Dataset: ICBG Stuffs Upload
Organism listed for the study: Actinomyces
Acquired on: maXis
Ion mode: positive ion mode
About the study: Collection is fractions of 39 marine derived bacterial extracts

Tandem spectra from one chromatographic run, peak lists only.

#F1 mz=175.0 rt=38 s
-----
61.3 | 166
69.1 | 83
77.3 | 88
87.8 | 99
88.1 | 177
97.2 | 140
98.0 | 291
99.9 | 120
105.8 | 307
107.1 | 78
108.6 | 193
115.7 | 140
117.5 | 281
121.0 | 219
125.0 | 494
134.0 | 406
134.9 | 234
137.0 | 94
137.9 | 208
139.0 | 713
139.0 | 255
140.9 | 104
140.9 | 229
142.8 | 317
142.9 | 187
143.0 | 270
154.5 | 239
155.0 | 291
157.0 | 921
158.0 | 166
159.0 | 265
159.0 | 260
162.6 | 219
175.0 | 999
175.0 | 57
175.2 | 57
-----

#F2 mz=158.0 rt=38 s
-----
63.8 | 106
79.8 | 191
88.0 | 256
89.0 | 223
98.0 | 260
99.0 | 203
101.0 | 142
104.9 | 138
107.0 | 816
107.0 | 179
108.0 | 114
108.5 | 171
116.0 | 248
116.5 | 203
116.5 | 45
116.9 | 142
117.0 | 158
120.0 | 203
120.8 | 191
120.9 | 138
125.0 | 272
134.0 | 999
134.5 | 252
134.9 | 166
134.9 | 248
135.0 | 256
136.0 | 227
143.0 | 483
-----

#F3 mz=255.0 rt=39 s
-----
55.3 | 135
62.3 | 144
63.6 | 144
79.1 | 135
110.4 | 150
139.0 | 156
165.9 | 342
167.9 | 153
175.0 | 135
176.9 | 174
177.9 | 156
180.9 | 321
181.9 | 165
183.9 | 204
191.4 | 180
198.9 | 498
199.9 | 261
200.9 | 138
204.0 | 192
210.9 | 150
213.9 | 141
216.9 | 552
218.9 | 141
221.9 | 156
223.4 | 165
232.9 | 153
234.0 | 138
234.9 | 999
235.0 | 180
236.0 | 141
236.9 | 153
236.9 | 633
238.9 | 153
240.9 | 144
253.0 | 162
255.0 | 147
-----

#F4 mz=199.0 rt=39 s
-----
46.0 | 311
63.0 | 259
67.0 | 200
72.0 | 159
72.9 | 353
74.8 | 282
82.1 | 235
90.7 | 200
98.0 | 300
101.1 | 241
108.0 | 376
118.9 | 165
120.9 | 552
121.0 | 288
122.9 | 241
128.9 | 300
131.0 | 247
132.0 | 159
134.9 | 306
139.0 | 999
140.0 | 253
141.0 | 282
149.0 | 170
153.0 | 253
157.0 | 817
158.0 | 452
159.1 | 141
160.0 | 329
160.1 | 223
164.9 | 270
167.1 | 141
175.0 | 611
175.0 | 323
176.0 | 223
177.0 | 235
196.9 | 235
-----

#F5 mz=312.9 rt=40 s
-----
140.9 | 335
148.3 | 274
178.9 | 307
180.0 | 181
186.5 | 225
191.9 | 313
208.9 | 198
209.0 | 181
212.9 | 165
218.5 | 192
228.9 | 225
234.9 | 258
236.9 | 170
238.0 | 241
243.9 | 209
247.4 | 285
251.6 | 269
258.9 | 313
258.9 | 209
260.9 | 285
264.9 | 187
265.9 | 159
268.9 | 170
269.9 | 318
272.9 | 209
276.9 | 999
277.9 | 258
278.9 | 187
279.8 | 165
290.9 | 236
294.9 | 456
295.9 | 181
296.9 | 209
300.4 | 280
312.9 | 176
313.0 | 247
-----

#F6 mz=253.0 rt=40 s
-----
69.6 | 154
74.3 | 129
78.1 | 119
89.3 | 114
109.0 | 119
113.3 | 137
127.9 | 119
133.9 | 129
134.9 | 139
135.0 | 109
140.9 | 122
155.0 | 132
160.9 | 112
164.4 | 109
168.9 | 194
177.5 | 122
187.9 | 127
191.9 | 112
195.7 | 119
198.9 | 713
199.2 | 117
200.9 | 114
200.9 | 166
203.9 | 114
208.9 | 122
211.0 | 112
216.9 | 512
218.9 | 119
221.9 | 112
229.9 | 142
235.0 | 999
235.9 | 209
236.9 | 278
252.8 | 176
253.0 | 323
253.0 | 124
-----

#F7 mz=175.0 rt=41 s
-----
47.5 | 222
76.4 | 202
83.3 | 136
89.5 | 237
90.1 | 121
94.8 | 166
94.9 | 227
98.0 | 232
105.9 | 207
116.0 | 207
118.9 | 217
118.9 | 222
121.0 | 237
122.9 | 373
124.1 | 313
125.0 | 197
126.0 | 308
134.0 | 227
134.5 | 161
134.9 | 252
138.9 | 96
138.9 | 999
139.0 | 293
139.8 | 106
140.0 | 166
141.0 | 192
141.0 | 126
146.0 | 343
152.6 | 66
153.0 | 177
157.0 | 949
158.0 | 151
159.0 | 217
159.8 | 91
164.5 | 414
175.0 | 474
-----

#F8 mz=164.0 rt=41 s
-----
45.1 | 251
66.8 | 246
81.9 | 261
94.4 | 108
98.0 | 413
98.5 | 197
107.0 | 335
108.0 | 295
116.0 | 315
116.5 | 285
116.9 | 103
118.0 | 276
120.9 | 207
123.0 | 123
125.0 | 999
126.0 | 236
134.0 | 502
134.0 | 295
135.2 | 44
136.0 | 256
143.0 | 212
153.0 | 261
154.9 | 162
-----

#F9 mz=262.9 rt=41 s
-----
62.8 | 257
84.1 | 223
110.5 | 304
125.0 | 364
138.0 | 162
141.0 | 263
146.0 | 351
154.9 | 243
164.9 | 230
169.9 | 209
174.7 | 364
177.4 | 446
179.9 | 175
180.9 | 466
181.8 | 324
182.9 | 290
185.0 | 196
191.9 | 236
193.5 | 263
194.9 | 391
196.9 | 290
198.9 | 567
200.9 | 263
202.0 | 277
212.9 | 338
219.0 | 196
226.9 | 324
232.9 | 257
234.0 | 263
235.0 | 999
235.9 | 263
236.9 | 277
244.9 | 297
246.9 | 283
253.0 | 189
254.0 | 236
-----

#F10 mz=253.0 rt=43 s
-----
86.2 | 119
94.8 | 119
105.0 | 114
135.8 | 125
140.0 | 162
146.1 | 111
149.2 | 154
149.9 | 125
151.3 | 127
158.8 | 109
158.9 | 119
165.0 | 117
165.9 | 215
172.2 | 138
176.3 | 140
181.9 | 114
192.3 | 114
192.9 | 143
194.9 | 164
198.9 | 999
199.9 | 111
200.9 | 109
208.9 | 291
213.4 | 138
216.8 | 109
216.9 | 580
218.9 | 117
221.6 | 111
223.4 | 130
231.4 | 151
234.9 | 768
235.9 | 138
236.0 | 162
236.6 | 114
236.9 | 130
253.0 | 268
-----

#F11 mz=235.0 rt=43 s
-----
47.4 | 216
52.3 | 206
67.6 | 211
76.5 | 216
87.6 | 235
89.0 | 178
96.4 | 216
99.2 | 361
102.0 | 216
106.1 | 258
106.9 | 206
111.0 | 211
116.9 | 244
126.0 | 239
129.0 | 197
132.9 | 300
134.0 | 277
134.9 | 300
149.9 | 267
160.9 | 230
168.9 | 539
170.9 | 216
176.0 | 202
176.9 | 235
180.9 | 249
182.9 | 211
183.9 | 183
185.0 | 216
191.9 | 244
198.9 | 619
200.9 | 375
208.9 | 281
214.9 | 230
216.9 | 347
218.9 | 258
235.0 | 999
-----

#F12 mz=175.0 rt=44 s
-----
50.3 | 230
54.5 | 351
62.4 | 218
81.7 | 206
98.0 | 472
101.0 | 321
107.0 | 321
116.0 | 333
116.9 | 254
118.0 | 254
120.9 | 303
121.9 | 291
123.0 | 212
125.0 | 339
128.0 | 260
133.9 | 254
134.0 | 236
134.6 | 315
134.9 | 321
136.9 | 248
139.0 | 781
139.9 | 248
140.9 | 188
141.0 | 599
143.5 | 351
155.5 | 381
156.1 | 315
156.5 | 309
157.0 | 623
158.0 | 454
164.0 | 394
164.9 | 285
171.0 | 381
173.0 | 375
175.0 | 999
175.0 | 248
-----

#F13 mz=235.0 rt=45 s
-----
53.0 | 270
62.8 | 313
118.8 | 300
121.0 | 337
125.0 | 325
125.7 | 251
132.9 | 300
133.9 | 282
134.9 | 282
134.9 | 264
140.0 | 257
144.1 | 282
147.0 | 300
156.1 | 294
157.0 | 319
157.0 | 264
159.0 | 257
175.0 | 251
178.9 | 294
180.9 | 300
181.1 | 270
182.9 | 276
186.3 | 398
186.9 | 417
190.2 | 270
194.9 | 300
198.9 | 729
200.9 | 319
204.0 | 276
208.9 | 288
208.9 | 417
209.9 | 306
212.9 | 527
216.9 | 502
217.6 | 282
235.0 | 999
-----

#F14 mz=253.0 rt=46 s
-----
78.0 | 128
85.6 | 135
111.0 | 128
118.6 | 166
127.1 | 141
140.3 | 141
150.9 | 135
156.0 | 141
162.7 | 157
173.9 | 141
175.0 | 138
175.8 | 138
176.0 | 153
180.8 | 138
180.9 | 210
181.9 | 222
183.9 | 172
187.9 | 169
198.9 | 595
200.9 | 160
203.9 | 179
203.9 | 160
216.9 | 623
217.4 | 138
218.9 | 141
219.4 | 163
228.9 | 132
230.9 | 132
231.4 | 191
234.3 | 138
234.9 | 999
235.9 | 194
236.9 | 175
240.4 | 144
253.0 | 260
253.0 | 160
-----

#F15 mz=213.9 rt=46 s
-----
89.0 | 338
92.2 | 289
98.0 | 359
99.0 | 387
107.0 | 387
107.0 | 289
108.0 | 471
116.0 | 591
116.5 | 830
116.8 | 345
118.2 | 408
121.0 | 359
124.0 | 338
125.0 | 661
125.5 | 345
126.0 | 281
134.0 | 999
134.5 | 457
135.0 | 380
137.9 | 274
139.0 | 689
143.0 | 324
143.0 | 443
143.5 | 359
146.0 | 324
150.6 | 302
151.0 | 436
153.0 | 338
159.9 | 310
162.0 | 394
164.0 | 795
169.0 | 274
173.0 | 373
177.0 | 281
179.9 | 345
201.0 | 345
-----

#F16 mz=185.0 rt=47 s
-----
53.3 | 235
71.8 | 173
89.0 | 269
98.0 | 581
99.0 | 197
100.9 | 250
107.0 | 999
114.0 | 202
116.0 | 259
117.0 | 327
118.0 | 187
121.0 | 274
125.0 | 293
127.0 | 216
133.2 | 173
134.0 | 562
134.5 | 250
134.9 | 197
135.0 | 245
137.0 | 312
138.9 | 197
139.0 | 197
141.9 | 269
143.0 | 288
143.5 | 269
144.0 | 245
145.9 | 183
155.5 | 274
157.0 | 519
159.1 | 187
171.0 | 192
171.1 | 183
173.0 | 259
175.0 | 211
175.0 | 173
185.0 | 322
-----

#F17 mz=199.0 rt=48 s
-----
53.2 | 204
57.8 | 189
65.0 | 249
66.8 | 268
68.4 | 229
69.7 | 204
73.4 | 229
74.8 | 224
83.8 | 199
116.0 | 204
116.9 | 581
120.9 | 467
122.9 | 537
129.1 | 219
129.5 | 308
132.0 | 249
134.0 | 219
134.9 | 497
139.0 | 999
139.0 | 229
139.9 | 293
141.0 | 403
141.0 | 259
143.0 | 278
151.0 | 259
157.0 | 840
158.0 | 209
159.0 | 581
162.7 | 244
171.0 | 273
174.8 | 224
175.0 | 597
177.0 | 353
178.0 | 298
182.9 | 249
195.0 | 452
-----

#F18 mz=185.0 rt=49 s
-----
89.0 | 147
90.0 | 193
98.0 | 405
98.0 | 158
105.0 | 162
107.0 | 459
108.0 | 197
109.0 | 231
116.0 | 768
120.3 | 197
121.0 | 189
121.5 | 158
123.0 | 166
125.0 | 455
125.5 | 247
127.5 | 174
127.9 | 170
130.0 | 147
132.0 | 139
133.8 | 216
134.0 | 999
134.5 | 189
134.9 | 189
135.0 | 166
137.9 | 208
141.0 | 162
143.0 | 177
155.4 | 174
158.0 | 177
164.0 | 162
168.5 | 135
169.9 | 174
171.0 | 150
173.0 | 208
175.0 | 154
176.0 | 150
-----

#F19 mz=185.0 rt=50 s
-----
67.0 | 232
67.8 | 237
84.6 | 232
88.8 | 293
98.0 | 217
98.5 | 262
99.5 | 247
105.0 | 222
106.9 | 217
107.0 | 182
113.0 | 207
114.0 | 197
116.0 | 490
116.5 | 232
116.9 | 232
118.8 | 172
121.0 | 202
125.0 | 631
125.5 | 197
127.9 | 545
128.0 | 262
134.0 | 999
134.5 | 500
135.0 | 267
135.5 | 227
139.0 | 161
139.0 | 182
143.0 | 399
143.8 | 166
144.0 | 232
146.0 | 313
146.0 | 217
159.0 | 237
167.0 | 262
173.0 | 278
175.0 | 424
-----

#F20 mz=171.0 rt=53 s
-----
45.0 | 78
60.4 | 283
93.5 | 194
96.8 | 189
107.1 | 228
112.6 | 55
116.9 | 455
126.9 | 94
131.0 | 305
132.7 | 44
134.0 | 350
134.9 | 999
135.1 | 67
135.9 | 55
143.9 | 222
151.6 | 205
153.0 | 278
153.9 | 278
157.0 | 178
171.0 | 316
-----

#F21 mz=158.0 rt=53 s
-----
45.3 | 310
45.3 | 276
46.1 | 282
61.6 | 344
71.8 | 317
89.0 | 710
98.0 | 441
98.5 | 386
103.0 | 317
107.0 | 572
108.0 | 441
111.0 | 393
112.0 | 303
116.9 | 723
117.0 | 413
118.0 | 338
120.9 | 344
124.0 | 372
125.0 | 413
125.5 | 289
126.0 | 469
133.1 | 269
133.9 | 386
134.0 | 331
134.0 | 999
134.2 | 269
134.5 | 420
134.9 | 262
135.0 | 296
136.0 | 441
138.9 | 262
143.0 | 641
143.5 | 358
143.5 | 579
148.9 | 282
151.0 | 289
-----

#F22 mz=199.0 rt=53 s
-----
51.5 | 384
52.6 | 351
59.1 | 251
75.2 | 423
76.4 | 304
98.0 | 291
102.6 | 291
105.0 | 278
110.2 | 192
111.8 | 225
116.9 | 278
118.9 | 271
120.0 | 218
121.0 | 668
122.0 | 192
122.1 | 199
122.9 | 622
124.0 | 311
131.4 | 298
132.9 | 278
134.9 | 212
135.9 | 251
139.0 | 999
141.0 | 337
156.4 | 344
156.6 | 258
157.0 | 834
158.0 | 271
159.0 | 582
160.0 | 251
166.8 | 192
171.0 | 430
175.0 | 840
176.0 | 364
177.0 | 754
193.0 | 212
-----

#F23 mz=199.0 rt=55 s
-----
49.8 | 165
55.6 | 197
76.7 | 169
89.7 | 157
94.1 | 189
104.9 | 165
105.9 | 125
106.8 | 173
107.0 | 210
114.0 | 222
116.9 | 201
120.9 | 117
121.0 | 193
122.9 | 173
132.0 | 113
134.9 | 214
135.7 | 157
137.3 | 121
138.9 | 350
139.0 | 117
140.0 | 121
141.0 | 346
150.5 | 210
151.0 | 177
151.9 | 181
157.0 | 999
159.0 | 222
171.0 | 181
175.0 | 733
176.0 | 149
177.0 | 121
177.0 | 214
178.0 | 161
184.9 | 197
193.0 | 149
195.0 | 169
-----

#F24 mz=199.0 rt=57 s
-----
52.6 | 305
67.3 | 267
68.6 | 331
80.7 | 216
85.8 | 267
86.4 | 274
109.1 | 356
114.0 | 337
116.9 | 414
121.0 | 452
122.9 | 445
133.9 | 312
134.9 | 229
136.9 | 280
139.0 | 770
139.0 | 242
139.6 | 280
139.7 | 312
139.9 | 293
141.0 | 598
141.0 | 235
143.0 | 204
149.1 | 235
152.9 | 274
157.0 | 763
158.0 | 267
159.0 | 872
169.0 | 210
171.0 | 318
174.0 | 248
175.0 | 280
176.0 | 318
177.0 | 999
180.9 | 191
189.0 | 382
193.0 | 159
-----

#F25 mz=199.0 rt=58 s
-----
57.1 | 194
61.7 | 204
71.2 | 166
94.4 | 162
96.0 | 162
96.0 | 250
107.0 | 268
107.0 | 185
108.6 | 301
116.0 | 213
116.9 | 296
120.9 | 162
122.9 | 254
130.2 | 245
133.0 | 208
134.9 | 208
135.9 | 190
139.0 | 999
140.0 | 180
141.0 | 273
143.0 | 190
146.1 | 176
152.1 | 250
152.9 | 176
154.0 | 240
157.0 | 657
157.0 | 287
158.0 | 500
159.0 | 435
162.0 | 245
165.0 | 171
175.0 | 671
177.0 | 398
180.0 | 171
191.9 | 185
193.0 | 180
-----

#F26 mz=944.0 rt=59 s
-----
498.5 | 290
781.3 | 307
845.1 | 337
911.2 | 95
916.5 | 95
921.2 | 124
944.0 | 999
-----

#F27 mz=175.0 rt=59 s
-----
46.8 | 208
57.5 | 250
59.5 | 182
66.2 | 286
71.5 | 245
90.6 | 229
98.0 | 250
99.0 | 281
105.0 | 213
116.0 | 224
116.9 | 270
117.0 | 297
120.9 | 463
123.0 | 312
123.0 | 187
125.0 | 338
130.0 | 219
134.9 | 312
139.0 | 999
139.9 | 255
140.0 | 229
140.7 | 213
141.0 | 239
142.4 | 234
148.0 | 203
152.0 | 255
153.0 | 203
154.9 | 198
155.4 | 224
157.0 | 687
157.0 | 307
158.0 | 250
159.0 | 442
167.0 | 193
175.0 | 193
175.0 | 520
-----

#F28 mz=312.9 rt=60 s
-----
47.8 | 283
93.8 | 388
103.0 | 223
116.4 | 256
144.4 | 230
169.0 | 177
210.9 | 276
211.1 | 230
215.0 | 309
227.9 | 230
227.9 | 243
236.9 | 368
239.9 | 243
246.9 | 223
251.9 | 309
256.9 | 191
258.9 | 532
258.9 | 217
259.9 | 243
261.9 | 309
262.9 | 237
264.9 | 237
268.9 | 368
271.4 | 276
276.9 | 887
277.9 | 296
278.4 | 401
282.9 | 237
286.9 | 309
292.9 | 315
294.4 | 250
294.8 | 394
294.9 | 999
295.9 | 230
296.9 | 184
312.9 | 250
-----

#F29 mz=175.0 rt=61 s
-----
64.0 | 241
72.2 | 221
87.9 | 285
96.6 | 310
98.0 | 212
107.0 | 271
107.5 | 295
116.0 | 226
118.9 | 217
120.9 | 487
121.0 | 443
122.0 | 344
122.9 | 404
125.0 | 551
126.0 | 212
128.5 | 217
128.7 | 290
131.9 | 217
134.0 | 212
134.0 | 207
134.9 | 241
134.9 | 251
138.9 | 664
141.0 | 246
143.0 | 271
144.0 | 290
152.2 | 280
153.0 | 226
156.0 | 266
157.0 | 969
158.0 | 610
158.0 | 310
159.0 | 521
164.0 | 290
173.0 | 295
175.0 | 999
-----

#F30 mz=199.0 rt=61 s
-----
61.7 | 257
72.7 | 275
82.6 | 215
93.3 | 299
107.0 | 185
110.2 | 299
116.9 | 161
120.7 | 257
120.9 | 257
120.9 | 180
121.0 | 622
122.9 | 544
136.9 | 120
139.0 | 999
139.9 | 245
140.7 | 150
140.9 | 221
144.9 | 257
149.0 | 155
149.2 | 281
152.0 | 239
157.0 | 634
158.0 | 341
158.2 | 138
158.4 | 90
158.9 | 168
159.0 | 155
160.0 | 144
169.2 | 132
172.8 | 329
174.9 | 168
175.0 | 682
175.6 | 102
177.0 | 347
177.0 | 269
178.9 | 377
-----

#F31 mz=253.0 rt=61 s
-----
58.7 | 365
95.1 | 241
101.5 | 232
116.4 | 204
121.0 | 308
132.9 | 208
137.3 | 232
142.5 | 232
153.0 | 298
157.0 | 241
158.9 | 232
165.9 | 204
167.9 | 303
168.9 | 213
174.9 | 223
178.9 | 218
180.9 | 341
183.9 | 199
186.9 | 260
186.9 | 208
195.9 | 227
198.9 | 904
199.9 | 601
200.9 | 497
200.9 | 213
204.9 | 223
208.9 | 312
211.1 | 213
216.9 | 866
218.9 | 204
219.0 | 223
230.4 | 232
232.9 | 246
235.0 | 999
236.0 | 350
240.0 | 213
-----

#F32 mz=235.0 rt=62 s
-----
56.8 | 137
56.8 | 150
59.8 | 143
99.9 | 153
123.0 | 153
126.9 | 166
138.9 | 176
139.0 | 137
140.3 | 137
143.0 | 146
145.1 | 172
149.7 | 137
158.0 | 137
162.0 | 179
164.9 | 153
165.9 | 143
168.9 | 225
171.0 | 208
172.4 | 153
178.9 | 133
180.9 | 286
182.9 | 146
184.3 | 150
186.9 | 202
189.9 | 143
192.2 | 146
194.0 | 133
195.3 | 153
198.9 | 690
200.9 | 160
204.9 | 153
210.9 | 156
212.9 | 143
216.9 | 368
233.0 | 137
235.0 | 999
-----

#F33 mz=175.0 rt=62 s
-----
47.7 | 127
49.8 | 160
56.8 | 267
65.1 | 150
71.3 | 211
78.9 | 230
102.8 | 174
107.0 | 174
107.0 | 272
107.8 | 206
116.9 | 61
118.9 | 258
120.9 | 150
121.2 | 42
125.0 | 291
126.0 | 277
127.0 | 178
127.9 | 136
133.9 | 145
134.0 | 239
134.5 | 239
134.9 | 380
136.0 | 249
139.0 | 999
140.0 | 244
140.1 | 239
141.0 | 197
143.0 | 295
153.1 | 131
154.0 | 169
157.0 | 943
158.0 | 225
159.0 | 249
172.1 | 117
175.0 | 661
175.3 | 80
-----

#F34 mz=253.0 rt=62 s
-----
50.3 | 159
84.2 | 133
85.7 | 147
98.2 | 118
103.5 | 118
122.1 | 127
124.3 | 159
128.3 | 127
154.3 | 167
175.0 | 214
176.9 | 118
177.1 | 159
177.9 | 141
178.9 | 127
180.9 | 289
183.9 | 133
186.4 | 121
186.9 | 115
196.9 | 141
198.9 | 860
199.0 | 188
199.9 | 130
200.9 | 141
208.4 | 141
208.9 | 245
210.8 | 115
216.9 | 583
217.0 | 144
217.9 | 115
235.0 | 999
236.0 | 205
236.9 | 271
237.9 | 121
243.4 | 170
253.0 | 254
253.0 | 165
-----

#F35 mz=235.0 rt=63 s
-----
82.7 | 248
90.0 | 322
100.0 | 271
105.0 | 293
107.0 | 316
132.0 | 299
132.6 | 288
132.9 | 248
134.0 | 350
139.0 | 288
139.0 | 333
141.0 | 282
144.2 | 265
164.0 | 316
166.9 | 333
168.9 | 559
169.9 | 310
171.0 | 333
180.9 | 531
181.9 | 463
182.9 | 288
183.0 | 339
184.9 | 254
185.0 | 310
186.9 | 260
188.9 | 310
191.9 | 288
194.9 | 361
198.9 | 604
200.9 | 344
201.4 | 333
208.9 | 536
216.9 | 514
217.0 | 316
223.9 | 316
234.9 | 999
-----

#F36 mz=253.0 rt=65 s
-----
78.8 | 143
81.2 | 115
91.7 | 143
97.0 | 137
106.8 | 134
118.9 | 143
121.0 | 121
135.0 | 169
137.9 | 162
142.6 | 153
147.9 | 181
147.9 | 137
149.0 | 146
160.9 | 153
168.9 | 200
180.9 | 185
183.9 | 140
185.9 | 137
187.0 | 124
189.7 | 153
198.5 | 140
198.9 | 951
199.9 | 239
201.0 | 261
201.9 | 159
203.8 | 137
206.6 | 134
216.7 | 121
216.9 | 796
226.2 | 130
234.9 | 999
236.0 | 216
237.0 | 391
238.9 | 134
248.9 | 165
253.0 | 267
-----

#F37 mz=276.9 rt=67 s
-----
58.1 | 238
104.2 | 187
116.9 | 290
133.9 | 318
134.9 | 386
152.1 | 204
153.0 | 204
155.6 | 284
156.4 | 250
162.9 | 301
167.9 | 358
171.0 | 199
179.9 | 204
180.9 | 255
183.4 | 199
183.9 | 267
186.9 | 227
193.0 | 255
198.9 | 454
199.9 | 312
200.9 | 272
203.4 | 216
214.9 | 335
216.9 | 999
217.1 | 193
217.9 | 193
218.9 | 227
221.6 | 187
224.6 | 233
224.9 | 233
229.9 | 301
232.9 | 255
234.9 | 585
236.9 | 221
266.9 | 272
269.9 | 358
-----

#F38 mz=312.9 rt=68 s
-----
114.3 | 469
126.0 | 386
147.8 | 325
158.9 | 257
174.9 | 333
178.9 | 265
186.9 | 431
190.9 | 348
193.4 | 484
204.8 | 310
214.9 | 340
233.9 | 348
236.4 | 295
239.9 | 379
240.9 | 424
248.9 | 318
258.9 | 288
258.9 | 288
260.9 | 272
264.9 | 348
264.9 | 272
267.9 | 295
270.9 | 340
271.9 | 583
272.9 | 492
275.9 | 265
276.9 | 583
276.9 | 538
278.9 | 318
279.9 | 288
286.9 | 288
292.4 | 409
294.9 | 999
295.9 | 303
296.9 | 666
298.9 | 295
-----

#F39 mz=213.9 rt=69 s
-----
65.2 | 333
84.1 | 232
89.0 | 371
98.0 | 622
98.5 | 352
99.0 | 289
107.0 | 333
116.0 | 283
116.9 | 308
117.0 | 258
118.9 | 314
121.4 | 390
123.0 | 258
125.0 | 352
126.0 | 408
130.1 | 295
134.0 | 308
134.5 | 346
134.9 | 528
135.0 | 320
136.0 | 320
136.9 | 377
138.9 | 258
139.0 | 308
143.0 | 999
144.0 | 251
145.0 | 421
145.1 | 245
153.0 | 270
160.1 | 232
164.0 | 302
164.5 | 314
171.0 | 308
173.0 | 276
196.9 | 308
203.9 | 295
-----

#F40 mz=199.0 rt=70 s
-----
48.6 | 393
66.8 | 247
68.3 | 180
71.2 | 275
94.8 | 326
105.5 | 275
107.0 | 241
116.9 | 314
117.0 | 264
121.0 | 533
122.9 | 359
134.9 | 281
139.0 | 320
139.9 | 247
141.0 | 404
141.0 | 365
148.9 | 236
156.9 | 225
157.0 | 999
157.0 | 219
158.0 | 196
158.4 | 79
159.0 | 449
160.9 | 258
162.0 | 370
162.0 | 202
164.4 | 95
170.9 | 225
175.0 | 825
176.0 | 163
177.0 | 629
177.0 | 219
179.2 | 107
189.0 | 247
193.0 | 236
195.0 | 387
-----
